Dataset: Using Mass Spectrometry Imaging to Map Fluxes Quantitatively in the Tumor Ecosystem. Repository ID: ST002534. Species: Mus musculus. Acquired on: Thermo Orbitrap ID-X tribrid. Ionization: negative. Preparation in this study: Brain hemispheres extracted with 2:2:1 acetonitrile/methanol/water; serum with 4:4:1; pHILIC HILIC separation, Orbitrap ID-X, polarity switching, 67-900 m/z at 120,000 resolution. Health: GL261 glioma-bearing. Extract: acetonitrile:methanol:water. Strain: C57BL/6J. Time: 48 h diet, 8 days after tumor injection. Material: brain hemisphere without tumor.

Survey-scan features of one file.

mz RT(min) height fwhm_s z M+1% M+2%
80.965 5.82 3.0e3 78 - - -
132.030 5.82 2.9e3 10 - - -
80.975 5.82 2.8e3 15 - - -
149.045 5.82 2.5e3 12 - - -
134.973 5.82 2.5e3 12 - - -
236.005 5.82 2.5e3 15 - - -
241.012 5.82 2.4e3 8 - - -
335.902 5.82 2.4e3 8 - - -
396.865 5.82 2.3e3 10 - - -
116.959 5.82 2.1e3 15 - - -
188.939 5.82 2.0e3 10 - - -
87.045 5.82 2.0e3 17 - - -
237.951 5.82 2.0e3 10 - - -
275.935 5.82 1.7e3 12 - - -
363.098 5.82 1.7e3 10 - - -
189.040 5.82 1.7e3 15 - - -
221.067 5.82 1.5e3 8 - - -
442.963 5.82 1.5e3 12 - - -
100.040 5.82 1.4e3 19 - - -
143.915 5.82 1.4e3 15 - - -
152.980 5.82 1.3e3 12 - - -
195.051 5.85 2.2e4 13 1 7 -
101.024 5.85 1.9e4 30 1 3 -
383.114 5.85 1.4e4 8 - - -
99.926 5.85 1.2e4 12 - - -
272.883 5.85 1.1e4 12 - - -
239.077 5.85 7.5e3 10 - - -
313.931 5.85 6.1e3 10 - - -
302.073 5.85 5.9e3 12 - - -
198.954 5.85 5.4e3 15 - - -
78.967 5.85 5.4e3 19 - - -
93.019 5.85 4.0e3 17 - - -
130.087 5.85 3.7e3 33 - - -
364.985 5.85 3.4e3 10 - - -
236.953 5.85 3.3e3 10 - - -
96.970 5.85 3.2e3 15 - - -
115.040 5.85 3.0e3 28 - - -
114.934 5.85 3.0e3 12 - - -
122.967 5.85 2.9e3 10 - - -
358.880 5.85 2.6e3 10 - - -
188.056 5.85 2.6e3 12 - - -
192.911 5.85 2.3e3 13 - - -
293.891 5.85 1.9e3 8 - - -
350.861 5.85 1.9e3 10 - - -
421.029 5.85 1.9e3 10 - - -
160.949 5.85 1.7e3 14 - - -
273.884 5.85 1.7e3 12 - - -
431.105 5.85 1.7e3 8 - - -
290.894 5.85 1.7e3 8 - - -
199.025 5.85 1.6e3 13 - - -
273.943 5.85 1.4e3 12 - - -
77.970 5.88 8.4e3 15 - - -
195.906 5.88 8.3e3 12 - - -
231.099 5.88 7.5e3 8 - - -
266.940 5.88 7.4e3 8 - - -
375.950 5.88 7.0e3 6 - - -
94.983 5.88 6.6e3 8 - - -
79.957 5.88 5.3e3 10 - - -
188.963 5.88 4.6e3 8 - - -
170.997 5.88 2.7e3 13 - - -
217.035 5.88 1.5e3 15 - - -
163.025 5.88 1.4e3 10 - - -
118.927 5.88 1.3e3 15 - - -
164.000 5.91 5.2e3 9 - - -
334.071 5.91 4.9e3 8 - - -
74.025 5.91 4.0e3 17 - - -
335.095 5.91 3.4e3 16 - - -
273.000 5.91 2.6e3 14 - - -
300.040 5.91 2.3e3 8 - - -
133.014 5.91 1.4e3 19 - - -
106.980 5.95 4.6e3 18 - - -
80.975 5.95 2.4e3 30 - - -
196.895 5.98 6.4e3 11 - - -
611.047 5.98 3.0e3 7 - - -
222.978 5.98 2.3e3 9 - - -
202.072 5.98 1.4e3 9 - - -
110.984 6.01 2.3e4 7 - - -
749.085 6.01 1.2e4 12 - - -
458.047 6.01 8.9e3 14 - - -
134.047 6.01 7.5e3 21 - - -
210.911 6.01 6.7e3 9 - - -
486.031 6.01 3.5e3 13 - - -
458.050 6.04 1.3e4 11 - - -
846.108 6.04 1.1e4 10 1 54 52
236.000 6.04 9.0e3 12 - - -
124.016 6.04 5.9e3 12 - - -
346.037 6.04 5.7e3 10 - - -
79.955 6.04 4.3e3 10 - - -
124.015 6.04 4.1e3 9 - - -
124.012 6.04 3.9e3 12 - - -
123.997 6.04 3.5e3 14 - - -
96.970 6.04 3.2e3 14 - - -
751.082 6.04 2.9e3 12 - - -
424.035 6.04 2.6e3 11 - - -
112.989 6.04 1.8e3 12 - - -
135.045 6.04 1.7e3 23 - - -
124.422 6.04 1.6e3 10 - - -
846.118 6.07 2.3e4 7 1 26 25
125.004 6.07 1.9e4 14 1 18 21
693.120 6.07 1.7e4 12 - - -
173.495 6.07 1.6e4 10 - - -
171.005 6.07 1.5e4 14 - - -
818.138 6.07 1.1e4 7 - - -
874.100 6.07 9.3e3 9 - - -
167.997 6.07 9.0e3 12 - - -
77.970 6.07 7.1e3 15 - - -
164.000 6.07 6.0e3 10 - - -
445.982 6.07 5.0e3 11 - - -
403.556 6.07 4.1e3 10 - - -
368.038 6.07 3.6e3 16 - - -
78.957 6.07 3.1e3 14 - - -
93.973 6.07 2.6e3 11 - - -
424.033 6.07 1.5e3 16 - - -
346.043 6.09 1.9e4 12 1 19 -
86.514 6.09 6.4e3 14 - - -
249.014 6.09 4.9e3 10 - - -
207.990 6.09 3.7e3 18 - - -
493.054 6.09 3.7e3 10 - - -
211.001 6.09 2.8e3 10 - - -
123.595 6.09 2.7e3 10 - - -
134.044 6.09 1.7e3 10 - - -
769.708 6.09 1.7e3 9 - - -
76.969 6.12 2.3e4 26 - - -
506.125 6.12 1.6e4 9 - - -
631.141 6.12 1.1e4 7 - - -
124.019 6.12 4.0e3 7 - - -
145.051 6.12 3.6e3 27 - - -
113.036 6.12 1.8e3 14 - - -
603.161 6.15 1.3e4 5 - - -
130.059 6.15 1.2e4 12 - - -
166.054 6.15 1.2e4 22 - - -
316.117 6.15 7.6e3 9 - - -
85.029 6.15 5.3e3 7 - - -
124.040 6.15 4.5e3 12 - - -
239.115 6.15 3.3e3 7 - - -
127.897 6.15 2.5e3 12 - - -
152.996 6.18 2.3e4 10 - - -
242.080 6.18 2.0e4 10 - - -
226.049 6.18 9.6e3 9 - - -
181.027 6.18 9.2e3 10 - - -
162.049 6.18 7.6e3 9 - - -
87.009 6.18 7.1e3 7 - - -
664.120 6.18 6.8e3 9 - - -
331.555 6.18 4.8e3 10 - - -
306.058 6.18 3.2e3 12 - - -
142.051 6.18 2.2e3 33 - - -
386.147 6.21 1.7e4 10 - - -
563.181 6.21 1.1e4 9 - - -
255.077 6.21 9.8e3 7 - - -
608.193 6.21 6.2e3 7 - - -
145.014 6.21 5.6e3 17 - - -
653.141 6.21 5.3e3 10 - - -
241.072 6.21 4.2e3 9 - - -
93.019 6.21 4.1e3 31 - - -
88.044 6.21 3.5e3 9 - - -
133.014 6.21 2.6e3 19 - - -
171.139 6.21 2.4e3 17 - - -
131.059 6.24 2.3e4 9 - - -
218.067 6.24 2.3e4 10 - - -
95.980 6.24 1.9e4 14 - - -
283.114 6.24 1.9e4 7 - - -
173.496 6.24 1.7e4 12 - - -
89.024 6.24 1.5e4 26 - - -
89.043 6.24 1.1e4 12 - - -
96.977 6.24 1.0e4 12 - - -
131.064 6.24 9.5e3 7 - - -
152.044 6.24 8.5e3 10 - - -
89.037 6.24 7.6e3 9 - - -
74.991 6.24 6.1e3 26 - - -
105.936 6.24 5.9e3 9 - - -
284.268 6.24 3.7e3 21 - - -
177.040 6.24 3.6e3 9 - - -
214.044 6.24 3.3e3 7 - - -
613.161 6.27 2.6e4 7 1 31 -
403.149 6.27 2.1e4 7 1 21 -
699.287 6.27 2.0e4 7 - - -
123.902 6.27 1.5e4 15 - - -
288.066 6.27 1.4e4 9 - - -
76.519 6.27 1.3e4 10 - - -
103.004 6.27 1.3e4 7 - - -
299.098 6.27 1.2e4 9 - - -
101.024 6.27 1.2e4 12 - - -
129.038 6.27 1.1e4 5 - - -
328.059 6.27 1.0e4 16 - - -
539.256 6.27 9.1e3 5 - - -
744.232 6.27 8.2e3 9 - - -
77.970 6.27 8.1e3 14 - - -
85.029 6.27 7.9e3 21 - - -
254.078 6.27 7.0e3 7 - - -
153.532 6.27 6.0e3 10 - - -
125.899 6.27 5.7e3 19 - - -
125.900 6.27 5.6e3 21 - - -
78.967 6.27 5.4e3 15 - - -
437.146 6.27 5.3e3 7 - - -
116.072 6.27 4.5e3 12 - - -
99.020 6.27 4.2e3 28 - - -
210.088 6.27 3.8e3 7 - - -
74.025 6.27 3.3e3 10 - - -
271.061 6.27 3.3e3 9 - - -
130.068 6.27 3.0e3 7 - - -
71.014 6.27 2.7e3 12 - - -
239.140 6.27 2.6e3 17 - - -
114.936 6.27 2.5e3 17 - - -
165.040 6.27 2.4e3 16 - - -
84.009 6.27 2.2e3 14 - - -
202.079 6.27 1.3e3 10 - - -
147.043 6.29 1.8e4 7 - - -
75.962 6.29 1.0e4 33 - - -
277.116 6.29 9.8e3 7 - - -
127.051 6.29 8.3e3 10 - - -
540.056 6.29 8.3e3 10 1 23 -
104.043 6.29 8.2e3 22 - - -
121.041 6.29 6.0e3 29 - - -
73.568 6.29 3.9e3 9 - - -
73.567 6.29 2.6e3 9 - - -
191.056 6.29 2.3e3 17 - - -
103.999 6.29 1.5e3 16 - - -
809.151 6.32 1.5e4 9 1 52 -
146.058 6.32 5.5e3 5 - - -
146.032 6.32 3.8e3 9 - - -
146.055 6.32 3.3e3 10 - - -
144.067 6.35 1.3e4 9 - - -
810.151 6.35 7.7e3 7 - - -
146.001 6.35 4.0e3 10 - - -
170.046 6.35 3.5e3 9 - - -
145.518 6.35 2.7e3 9 - - -
231.062 6.38 9.1e3 9 - - -
146.052 6.38 6.5e3 9 - - -
183.971 6.38 5.2e3 7 - - -
189.040 6.38 4.6e3 14 - - -
78.967 6.38 4.5e3 14 - - -
245.971 6.38 4.3e3 10 - - -
148.052 6.38 3.9e3 10 - - -
116.035 6.38 2.3e3 9 - - -
357.133 6.38 2.2e3 9 - - -
147.030 6.41 2.1e4 12 - - -
261.073 6.41 6.1e3 9 - - -
75.009 6.41 5.1e3 24 - - -
293.043 6.41 2.9e3 7 - - -
146.029 6.41 2.3e3 7 - - -
93.001 6.44 1.7e4 16 - - -
267.072 6.44 1.9e3 9 - - -
112.040 6.47 1.4e4 7 - - -
128.055 6.47 7.1e3 9 - - -
101.072 6.47 4.4e3 7 - - -
95.980 6.50 1.7e4 17 - - -
167.044 6.50 1.7e4 9 - - -
146.059 6.50 1.5e4 9 - - -
174.023 6.50 6.1e3 14 - - -
129.056 6.50 2.4e3 28 - - -
133.033 6.53 2.4e4 7 - - -
132.027 6.53 1.2e4 14 - - -
127.050 6.53 9.9e3 5 - - -
174.026 6.53 6.3e3 10 - - -
98.025 6.53 5.5e3 58 - - -
70.030 6.53 3.3e3 7 - - -
109.041 6.53 2.6e3 9 - - -
113.035 6.53 2.1e3 24 - - -
131.046 6.55 1.9e4 10 - - -
174.031 6.55 1.9e4 9 - - -
96.969 6.55 9.8e3 9 - - -
173.987 6.55 6.5e3 10 - - -
115.003 6.55 5.0e3 23 - - -
173.982 6.55 4.6e3 17 - - -
174.017 6.55 4.5e3 14 - - -
116.035 6.55 2.5e3 19 - - -
101.061 6.55 2.3e3 55 - - -
160.061 6.58 2.1e4 12 - - -
173.494 6.58 2.1e4 10 2 13 -
168.043 6.58 7.5e3 12 - - -
78.967 6.58 6.8e3 5 - - -
173.355 6.58 6.3e3 12 - - -
131.035 6.58 5.6e3 7 - - -
154.947 6.58 5.6e3 34 - - -
156.029 6.58 4.4e3 16 - - -
365.136 6.58 4.2e3 10 - - -
86.025 6.58 3.1e3 17 - - -
142.051 6.58 2.9e3 25 - - -
321.038 6.58 1.6e3 12 - - -
174.051 6.61 2.6e4 10 - - -
244.059 6.61 2.6e4 18 - - -
196.022 6.61 1.9e4 12 - - -
174.053 6.61 1.9e4 9 - - -
182.058 6.61 1.7e4 14 - - -
174.956 6.61 1.5e4 33 - - -
71.013 6.61 1.2e4 7 - - -
126.905 6.61 1.2e4 14 - - -
112.985 6.61 1.2e4 12 - - -
166.054 6.61 1.1e4 10 - - -
114.018 6.61 9.8e3 10 - - -
123.902 6.61 8.4e3 36 - - -
130.049 6.61 8.2e3 14 - - -
87.009 6.61 8.0e3 29 - - -
154.012 6.61 6.7e3 14 - - -
349.089 6.61 6.7e3 7 - - -
93.019 6.61 6.3e3 21 - - -
157.123 6.61 6.0e3 42 - - -
75.009 6.61 5.5e3 7 - - -
96.993 6.61 5.2e3 10 - - -
161.046 6.61 5.1e3 19 - - -
174.730 6.61 4.9e3 10 - - -
133.027 6.61 3.8e3 10 - - -
357.107 6.61 2.9e3 10 - - -
124.040 6.61 2.8e3 34 - - -
82.030 6.61 2.8e3 19 - - -
568.101 6.61 2.7e3 9 - - -
135.045 6.61 2.4e3 9 - - -
87.045 6.61 2.4e3 14 - - -
273.038 6.64 1.9e4 9 - - -
83.025 6.64 6.8e3 27 - - -
174.098 6.64 6.3e3 10 - - -
729.187 6.64 5.2e3 10 - - -
92.025 6.64 3.8e3 23 - - -
174.020 6.64 3.0e3 14 - - -
228.064 6.64 2.7e3 19 - - -
96.009 6.64 2.4e3 67 - - -
171.006 6.67 1.3e4 7 - - -
329.060 6.67 1.1e4 14 - - -
156.946 6.67 1.0e4 31 - - -
118.022 6.67 1.0e4 11 - - -
116.928 6.67 9.3e3 24 - - -
273.966 6.67 6.1e3 14 - - -
224.023 6.67 4.5e3 10 - - -
121.029 6.67 3.8e3 17 - - -
205.960 6.67 3.7e3 7 - - -
320.987 6.67 3.3e3 9 - - -
287.050 6.67 3.2e3 10 - - -
766.111 6.70 2.1e4 9 1 26 -
124.007 6.70 1.5e4 15 - - -
99.009 6.70 6.6e3 7 - - -
172.958 6.70 4.5e3 41 - - -
130.062 6.70 4.4e3 13 - - -
178.051 6.70 3.1e3 32 - - -
115.040 6.70 2.4e3 47 - - -
382.552 6.73 2.3e4 11 2 33 -
73.029 6.73 5.2e3 12 - - -
254.698 6.73 4.0e3 11 - - -
115.076 6.73 1.4e3 16 - - -
104.034 6.76 2.6e4 7 - - -
229.010 6.76 1.5e4 11 - - -
382.550 6.76 1.5e4 16 2 50 -
166.054 6.76 1.2e4 9 - - -
134.047 6.76 7.1e3 19 - - -
74.024 6.76 5.9e3 14 - - -
382.101 6.76 3.3e3 9 - - -
87.003 6.76 2.8e3 11 - - -
145.014 6.76 2.7e3 12 - - -
498.079 6.76 2.1e3 11 - - -
212.963 6.76 1.9e3 9 - - -
189.040 6.76 1.8e3 11 - - -
168.028 6.76 1.3e3 15 - - -
116.929 6.79 2.2e4 19 - - -
95.980 6.79 1.7e4 26 - - -
163.024 6.79 1.2e4 7 - - -
129.019 6.79 8.4e3 7 - - -
148.032 6.79 6.0e3 11 - - -
207.051 6.79 5.7e3 23 - - -
451.088 6.79 4.3e3 7 - - -
173.009 6.79 4.1e3 5 - - -
118.918 6.79 4.0e3 29 - - -
386.062 6.79 3.4e3 7 - - -
191.020 6.79 3.2e3 11 - - -
121.030 6.79 2.7e3 21 - - -
230.023 6.79 2.6e3 9 - - -
144.975 6.79 2.3e3 14 - - -
135.030 6.79 2.2e3 15 - - -
305.996 6.79 2.2e3 7 - - -
144.028 6.79 2.2e3 9 - - -
116.035 6.79 2.1e3 11 - - -
397.115 6.79 2.0e3 9 - - -
229.083 6.79 2.0e3 7 - - -
93.010 6.79 1.8e3 13 - - -
97.041 6.79 1.7e3 31 - - -
100.934 6.79 1.5e3 11 - - -
205.035 6.79 1.5e3 15 - - -
188.018 6.79 1.4e3 7 - - -
539.091 6.79 1.3e3 7 - - -
194.906 6.82 1.8e4 11 - - -
236.031 6.82 9.1e3 11 - - -
75.962 6.82 8.2e3 11 - - -
444.070 6.82 7.7e3 9 - - -
429.106 6.82 7.4e3 9 - - -
229.008 6.82 7.3e3 7 - - -
300.050 6.82 6.5e3 20 - - -
99.926 6.82 5.6e3 11 - - -
235.954 6.82 5.3e3 7 - - -
140.012 6.82 5.2e3 11 - - -
388.014 6.82 3.8e3 9 - - -
237.125 6.82 3.7e3 16 - - -
341.074 6.82 3.5e3 7 - - -
278.001 6.82 3.5e3 7 - - -
152.996 6.82 3.5e3 11 - - -
79.957 6.82 3.0e3 21 - - -
195.906 6.82 2.6e3 9 - - -
91.030 6.82 1.7e3 24 - - -
247.049 6.82 1.7e3 11 - - -
138.980 6.82 1.6e3 11 - - -
114.056 6.82 1.6e3 21 - - -
94.001 6.82 1.3e3 21 - - -
93.002 6.85 2.1e4 26 - - -
